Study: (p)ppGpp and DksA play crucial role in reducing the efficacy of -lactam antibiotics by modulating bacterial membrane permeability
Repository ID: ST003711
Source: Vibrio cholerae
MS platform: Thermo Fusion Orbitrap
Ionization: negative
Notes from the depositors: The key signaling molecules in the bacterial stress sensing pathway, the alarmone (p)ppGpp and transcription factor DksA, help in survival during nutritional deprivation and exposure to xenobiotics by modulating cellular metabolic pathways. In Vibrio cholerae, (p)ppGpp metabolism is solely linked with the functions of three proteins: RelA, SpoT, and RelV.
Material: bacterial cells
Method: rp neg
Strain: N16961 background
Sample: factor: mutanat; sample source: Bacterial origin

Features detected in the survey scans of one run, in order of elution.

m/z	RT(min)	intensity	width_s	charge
126.8911	0.94	5.0e3	19	-
179.9027	0.94	4.6e3	9	-
140.9539	0.94	4.0e3	9	-
251.0774	0.97	3.5e4	7	-
164.9570	0.97	3.5e4	28	-
187.9418	0.97	2.8e4	78	-
201.0017	0.97	2.2e4	11	-
122.8940	0.97	1.7e4	19	-
199.8994	0.97	1.7e4	25	-
289.0179	0.97	1.6e4	9	-
256.8221	0.97	1.5e4	21	-
232.9395	0.97	1.4e4	11	-
112.9990	0.97	1.4e4	18	-
222.9837	0.97	1.3e4	12	-
457.0505	0.97	1.3e4	11	-
261.8134	0.97	1.2e4	19	-
280.8256	0.97	1.0e4	12	-
208.8372	0.97	9.5e3	21	-
234.8559	0.97	6.7e3	23	-
211.9180	0.97	6.6e3	11	-
501.9122	0.97	5.9e3	71	-
216.9667	0.97	5.6e3	7	-
260.8163	0.97	5.3e3	12	-
184.8958	0.97	4.8e3	16	-
239.9740	0.97	4.7e3	7	-
161.8756	0.97	4.7e3	16	-
232.9446	0.97	3.9e3	14	-
428.8253	0.97	3.3e3	11	-
202.9729	1.00	2.8e4	12	-
269.8793	1.00	1.9e4	12	-
301.0179	1.00	1.7e4	7	-
102.0276	1.00	1.3e4	16	-
469.0504	1.00	1.3e4	7	-
90.9928	1.00	1.3e4	19	-
279.9081	1.00	1.0e4	12	-
271.8763	1.00	9.9e3	12	-
345.0108	1.00	9.5e3	11	-
204.9700	1.00	7.7e3	12	-
305.8559	1.00	7.7e3	12	-
227.9369	1.00	6.3e3	12	-
232.9149	1.00	4.9e3	19	-
297.8273	1.00	4.6e3	12	-
138.8914	1.00	4.2e3	16	-
391.0162	1.03	2.8e4	9	-
243.0988	1.03	2.2e4	9	-
118.9267	1.03	1.8e4	85	-
253.8269	1.03	1.6e4	19	-
232.9319	1.03	1.4e4	73	-
98.9557	1.03	1.1e4	150	-
421.9459	1.03	1.1e4	11	-
224.9548	1.03	9.3e3	14	-
264.9733	1.03	8.7e3	9	-
313.0179	1.03	8.2e3	11	-
239.9875	1.03	7.4e3	16	-
238.9318	1.03	5.7e3	12	-
297.0706	1.03	5.6e3	16	-
124.8910	1.03	5.2e3	12	-
232.9884	1.03	5.1e3	9	-
261.9420	1.03	4.9e3	11	-
223.9021	1.03	4.7e3	69	-
326.9037	1.03	3.9e3	11	-
241.8921	1.06	1.8e4	60	-
258.8191	1.06	1.4e4	23	-
227.1038	1.06	1.2e4	11	-
226.8241	1.06	1.1e4	27	-
267.0964	1.06	1.0e4	7	-
482.1871	1.06	8.5e3	18	-
102.9334	1.06	7.6e3	57	-
155.8740	1.06	7.2e3	18	-
91.2349	1.06	5.6e3	12	-
368.9998	1.06	5.2e3	16	-
118.9323	1.06	5.1e3	30	-
289.9369	1.08	2.9e4	14	-
213.0017	1.08	2.7e4	14	-
229.9919	1.08	2.0e4	12	-
244.9394	1.08	1.4e4	14	-
234.9837	1.08	1.4e4	14	-
260.9943	1.08	1.3e4	7	-
482.1023	1.08	1.2e4	9	-
285.9425	1.08	9.0e3	12	-
136.8629	1.08	8.0e3	18	-
197.9633	1.08	7.7e3	14	-
267.9290	1.08	6.8e3	9	-
228.9668	1.08	6.7e3	9	-
73.0293	1.08	6.4e3	28	-
251.9739	1.08	6.2e3	11	-
536.8230	1.08	5.8e3	58	-
217.9520	1.08	5.7e3	11	-
138.9067	1.08	5.3e3	25	-
492.0776	1.11	2.7e4	7	-
114.9339	1.11	2.6e4	188	-
306.0499	1.11	2.0e4	11	-
173.0931	1.11	8.6e3	7	-
246.9396	1.11	7.2e3	7	-
472.0021	1.11	7.2e3	14	-
159.8785	1.11	6.5e3	19	-
175.0247	1.11	5.1e3	9	-
311.8520	1.11	4.9e3	23	-
262.9120	1.11	4.1e3	14	-
289.8858	1.11	3.3e3	11	-
168.8362	1.11	3.2e3	16	-
617.2253	1.11	3.0e3	32	-
146.0821	1.14	2.3e4	9	-
221.9469	1.14	1.9e4	57	-
121.9439	1.14	1.5e4	55	-
348.0371	1.14	9.0e3	18	-
447.9811	1.14	8.8e3	16	-
405.0181	1.14	6.1e3	12	-
391.9005	1.14	5.6e3	44	-
502.9317	1.14	4.1e3	11	-
190.8883	1.14	3.4e3	19	-
165.0226	1.17	3.6e4	12	-
431.0336	1.17	2.7e4	16	-
709.1142	1.17	2.5e4	12	1
264.0727	1.17	2.5e4	19	-
363.0480	1.17	2.1e4	25	-
444.0330	1.17	1.9e4	14	-
430.0383	1.17	1.9e4	25	-
371.0919	1.17	1.9e4	12	-
482.0309	1.17	1.8e4	16	-
506.9734	1.17	1.7e4	21	-
406.0118	1.17	1.4e4	14	-
461.9759	1.17	1.2e4	23	-
187.0724	1.17	1.1e4	11	-
490.9786	1.17	1.1e4	16	-
731.0960	1.17	1.1e4	9	-
694.1031	1.17	9.3e3	12	-
462.0249	1.17	9.2e3	11	-
445.9572	1.17	8.7e3	9	-
410.0276	1.17	8.2e3	34	-
430.0175	1.17	6.9e3	14	-
215.1151	1.17	6.7e3	7	-
119.9074	1.17	6.5e3	18	-
486.9841	1.17	5.3e3	11	-
243.0624	1.20	2.8e4	12	-
186.0188	1.20	2.4e4	7	-
133.0154	1.20	2.0e4	7	-
286.0172	1.20	1.9e4	7	-
512.9604	1.20	1.7e4	16	-
196.0477	1.20	1.2e4	7	-
143.0348	1.20	9.2e3	71	-
434.9442	1.20	7.3e3	12	-
365.9892	1.20	6.7e3	7	-
434.0302	1.20	6.7e3	11	-
346.1370	1.20	4.6e3	9	-
460.0277	1.20	4.2e3	19	-
143.8650	1.20	4.1e3	18	-
693.1193	1.23	3.4e4	12	1
161.0455	1.23	3.2e4	11	-
221.0667	1.23	3.0e4	11	-
445.9816	1.23	2.8e4	14	-
409.0517	1.23	2.8e4	16	-
257.0435	1.23	2.6e4	11	-
715.1013	1.23	1.4e4	12	-
476.0139	1.23	9.1e3	12	-
259.0405	1.23	8.9e3	7	-
466.0056	1.23	5.3e3	11	-
594.1572	1.23	4.7e3	7	-
159.8600	1.23	4.5e3	7	-
146.9829	1.26	3.6e4	9	-
223.9181	1.26	2.5e4	5	-
218.9823	1.26	2.2e4	7	-
204.9935	1.26	2.1e4	9	-
188.9492	1.26	2.1e4	9	-
190.9496	1.26	1.4e4	7	-
273.9007	1.26	1.2e4	7	-
248.9220	1.26	1.1e4	44	-
444.0235	1.26	7.6e3	14	-
217.8835	1.26	7.3e3	7	-
225.9152	1.26	6.5e3	7	-
283.0549	1.26	6.1e3	11	-
185.0567	1.26	5.1e3	21	-
91.0142	1.29	1.5e4	23	-
114.0195	1.29	7.9e3	18	-
369.9218	1.29	5.5e3	7	-
493.9864	1.29	5.4e3	14	-
242.0284	1.29	5.0e3	9	-
209.9354	1.29	4.9e3	64	-
499.0211	1.29	4.3e3	12	-
132.8677	1.32	2.9e4	32	-
328.0587	1.32	2.5e4	11	-
148.0436	1.32	2.0e4	7	-
439.0966	1.32	1.2e4	18	-
175.0724	1.32	4.7e3	7	-
115.0147	1.32	4.2e3	16	-
369.0219	1.35	2.6e4	21	-
249.0552	1.35	1.3e4	11	-
452.0204	1.35	8.9e3	23	-
218.0670	1.35	7.9e3	11	-
93.0456	1.35	7.1e3	7	-
325.0892	1.35	6.3e3	7	-
490.8175	1.35	5.3e3	53	-
432.0175	1.35	4.8e3	9	-
193.0353	1.35	4.0e3	9	-
731.0077	1.35	3.2e3	11	-
447.0287	1.38	1.1e4	12	-
528.9555	1.38	8.2e3	16	-
166.0509	1.38	7.7e3	11	-
100.0038	1.38	4.7e3	19	-
312.9529	1.41	3.3e4	7	-
232.0076	1.41	2.7e4	9	-
344.8747	1.41	2.7e4	7	-
169.0117	1.41	2.5e4	9	-
292.8953	1.41	2.5e4	7	-
179.9833	1.41	2.2e4	7	-
234.0620	1.41	2.1e4	12	-
284.9579	1.41	2.0e4	7	-
236.9993	1.41	1.9e4	11	-
246.9550	1.41	1.6e4	9	-
267.9552	1.41	1.5e4	7	-
294.8922	1.41	1.5e4	7	-
118.0508	1.41	1.3e4	12	-
251.9828	1.41	1.3e4	7	-
286.8606	1.41	1.2e4	7	-
204.9886	1.41	1.2e4	9	-
257.9997	1.41	1.1e4	7	-
256.0045	1.41	9.6e3	7	-
380.9403	1.41	9.4e3	7	-
303.9359	1.41	9.4e3	7	-
216.9935	1.41	9.3e3	7	-
253.9896	1.41	9.1e3	9	-
313.9344	1.41	8.3e3	9	-
271.8949	1.41	8.2e3	7	-
352.9065	1.41	7.2e3	7	-
385.0169	1.41	5.8e3	19	-
235.9186	1.44	1.8e4	9	-
315.8335	1.44	1.7e4	74	-
103.9200	1.44	1.1e4	76	-
141.8680	1.44	8.6e3	81	-
90.9950	1.44	8.5e3	48	-
700.0777	1.44	7.9e3	21	-
85.0293	1.44	7.6e3	11	-
308.0989	1.44	7.2e3	19	-
230.9824	1.44	7.0e3	7	-
144.9431	1.44	5.7e3	67	-
273.8920	1.44	5.5e3	7	-
604.0701	1.44	3.1e3	12	-
248.0331	1.47	9.2e3	11	-
295.9053	1.47	4.8e3	46	-
150.9343	1.47	3.9e3	14	-
201.1132	1.47	3.8e3	14	-
199.0976	1.47	3.7e3	28	-
148.9187	1.50	1.7e4	73	-
261.9421	1.50	6.0e3	18	-
361.8724	1.50	4.7e3	37	-
290.9450	1.50	4.5e3	9	-
179.9811	1.50	4.2e3	44	-
168.8361	1.50	4.1e3	25	-
156.0301	1.53	1.5e4	12	-
189.9315	1.53	1.1e4	73	-
191.8550	1.53	1.1e4	53	-
132.9233	1.53	8.9e3	71	-
234.8558	1.53	7.8e3	46	-
160.9760	1.53	7.5e3	60	-
171.0298	1.53	6.2e3	9	-
377.8440	1.53	5.5e3	50	-
217.8502	1.53	5.0e3	46	-
161.0454	1.56	2.9e4	7	-
259.0073	1.56	2.2e4	12	-
213.0017	1.56	1.5e4	11	-
309.8565	1.56	1.3e4	69	-
275.9976	1.56	1.3e4	12	-
91.0119	1.56	1.1e4	55	-
163.8973	1.56	9.9e3	46	-
228.9047	1.56	8.6e3	12	-
203.1038	1.56	8.3e3	11	-
186.8976	1.56	6.1e3	46	-
194.8557	1.56	6.0e3	27	-
212.8847	1.56	4.4e3	14	-
165.9291	1.56	4.3e3	27	-
220.8731	1.56	4.1e3	9	-
181.9175	1.56	3.9e3	35	-
274.9723	1.56	3.8e3	7	-
248.8873	1.56	3.4e3	34	-
245.8949	1.59	3.2e4	18	-
216.8804	1.59	2.0e4	42	-
357.9243	1.59	2.0e4	14	-
280.9893	1.59	1.9e4	12	-
194.9243	1.59	1.9e4	73	-
216.8771	1.59	1.7e4	51	-
226.9093	1.59	1.7e4	44	-
241.8991	1.59	1.5e4	48	-
284.0625	1.59	1.4e4	11	-
164.9474	1.59	1.4e4	76	-
90.9933	1.59	1.3e4	21	-
279.9080	1.59	1.2e4	12	-
282.8413	1.59	1.2e4	53	-
199.9414	1.59	1.1e4	12	-
248.9785	1.59	1.1e4	11	-
167.0210	1.59	8.7e3	7	-
287.9416	1.59	8.3e3	11	-
182.9193	1.59	7.5e3	39	-
297.9795	1.59	7.2e3	11	-
148.9389	1.59	6.9e3	71	-
259.0405	1.59	6.8e3	11	-
348.9770	1.59	6.6e3	7	-
312.9270	1.59	6.6e3	9	-
262.9119	1.59	6.5e3	27	-
226.8240	1.59	6.1e3	21	-
306.9271	1.59	5.8e3	11	-
270.9605	1.59	5.4e3	7	-
311.8521	1.59	5.3e3	37	-
277.1519	1.59	5.1e3	18	-
143.8650	1.59	4.7e3	34	-
347.9287	1.59	4.0e3	11	-
334.8803	1.59	4.0e3	16	-
213.8831	1.59	3.9e3	30	-
263.8557	1.59	3.8e3	42	-
365.8493	1.59	3.4e3	19	-
196.8849	1.59	3.3e3	16	-
132.8677	1.62	3.1e4	25	-
257.0435	1.62	2.4e4	11	-
260.1618	1.62	1.9e4	14	-
113.0242	1.62	1.5e4	57	-
149.0454	1.62	1.4e4	12	-
209.9191	1.62	1.1e4	69	-
273.1207	1.62	1.0e4	14	-
136.8629	1.62	9.8e3	25	-
292.9090	1.62	9.2e3	42	-
319.9838	1.62	8.8e3	11	-
188.9331	1.62	7.4e3	315	-
211.9145	1.62	6.7e3	62	-
219.9313	1.62	6.4e3	133	-
229.9373	1.62	6.1e3	69	-
375.8437	1.62	6.0e3	37	-
250.1329	1.62	4.8e3	11	-
247.8925	1.62	4.7e3	9	-
345.9318	1.62	4.4e3	7	-
163.9134	1.62	4.2e3	41	-
209.9270	1.62	3.8e3	34	-
211.8309	1.62	3.0e3	18	-
245.1144	1.65	1.4e4	12	-
173.9261	1.65	1.2e4	42	-
219.8626	1.65	1.1e4	23	-
328.9039	1.65	9.2e3	39	-
173.0567	1.65	7.6e3	12	-
320.8645	1.65	7.5e3	71	-
91.2345	1.65	6.7e3	41	-
172.8678	1.65	6.5e3	46	-
203.8444	1.65	6.1e3	41	-
134.9878	1.65	5.9e3	57	-
320.9039	1.65	5.8e3	46	-
165.8439	1.65	5.0e3	21	-
343.8937	1.65	4.1e3	32	-
186.9340	1.65	2.7e3	14	-
209.8338	1.67	2.9e4	41	-
275.8799	1.67	2.8e4	42	-
191.9462	1.67	2.2e4	51	-
144.9233	1.67	1.7e4	67	-
243.0624	1.67	1.6e4	16	-
232.8587	1.67	1.4e4	44	-
258.9162	1.67	1.4e4	51	-
161.8498	1.67	1.3e4	39	-
198.9364	1.67	1.3e4	73	-
362.8756	1.67	1.1e4	74	-
210.9497	1.67	7.3e3	55	-
160.8926	1.67	6.1e3	74	-
238.9318	1.67	5.4e3	34	-
177.8447	1.67	5.1e3	42	-
114.9896	1.67	5.0e3	28	-
278.8534	1.67	4.5e3	19	-
304.8697	1.67	4.1e3	14	-
159.8599	1.67	4.0e3	19	-
172.9578	1.67	3.4e3	19	-
306.9193	1.67	3.3e3	11	-
324.8589	1.67	3.2e3	11	-
247.9237	1.67	3.2e3	28	-
141.0556	1.67	3.0e3	16	-
233.9309	1.70	3.6e4	71	-
267.8481	1.70	3.6e4	42	-
224.9214	1.70	2.1e4	53	-
348.8593	1.70	1.7e4	73	-
187.8736	1.70	1.6e4	28	-
260.9164	1.70	1.5e4	69	-
261.8512	1.70	1.3e4	71	-
277.8769	1.70	1.1e4	50	-
129.9362	1.70	1.0e4	42	-
101.9408	1.70	9.9e3	69	-
269.8452	1.70	7.2e3	32	-
240.9028	1.70	7.1e3	69	-
342.8250	1.70	6.5e3	44	-
116.9207	1.70	5.8e3	64	-
147.9628	1.70	5.8e3	48	-
244.8847	1.70	5.4e3	74	-
199.8869	1.70	4.8e3	41	-
396.8913	1.70	4.7e3	35	-
124.0402	1.70	4.2e3	69	-
327.8594	1.70	4.2e3	44	-
320.8865	1.70	4.2e3	19	-
291.8652	1.70	4.1e3	34	-
363.8929	1.70	3.8e3	16	-
411.8811	1.70	3.7e3	11	-
229.8743	1.73	3.5e4	46	-
196.0227	1.73	3.5e4	12	-
271.0063	1.73	2.6e4	9	-
228.9603	1.73	2.0e4	41	-
178.0734	1.73	1.8e4	9	-
207.9187	1.73	1.7e4	51	-
150.9827	1.73	1.5e4	57	-
136.0281	1.73	1.4e4	9	-
